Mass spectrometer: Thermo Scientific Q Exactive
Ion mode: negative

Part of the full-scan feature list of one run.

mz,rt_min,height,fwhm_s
141.030,11.34,4.8e4,13
251.097,11.34,4.8e4,11
125.035,11.34,4.2e4,16
206.020,11.34,4.0e4,18
293.016,11.34,3.8e4,30
420.105,11.36,3.8e5,8
202.048,11.36,2.5e5,40
281.108,11.36,2.4e5,10
393.086,11.36,2.0e5,7
214.833,11.36,1.8e5,13
215.837,11.36,1.8e5,18
232.038,11.36,1.7e5,8
398.124,11.36,1.2e5,10
103.004,11.36,1.1e5,18
313.119,11.36,1.1e5,11
108.029,11.36,1.0e5,11
247.990,11.36,8.2e4,13
96.009,11.36,6.6e4,69
203.869,11.36,6.1e4,13
252.978,11.36,6.0e4,29
379.091,11.36,5.8e4,11
214.048,11.36,5.5e4,18
560.165,11.36,5.2e4,6
191.010,11.36,5.2e4,18
442.086,11.36,5.1e4,4
183.974,11.36,4.8e4,6
171.041,11.36,4.4e4,7
482.114,11.36,4.4e4,17
183.060,11.36,4.4e4,14
173.082,11.36,4.2e4,20
354.085,11.36,4.1e4,10
216.830,11.36,4.1e4,14
397.101,11.36,4.1e4,10
111.009,11.36,4.0e4,24
263.082,11.36,3.9e4,30
254.020,11.36,3.9e4,7
379.112,11.38,2.7e5,8
156.064,11.38,2.5e5,16
86.025,11.38,1.2e5,24
315.113,11.38,1.1e5,8
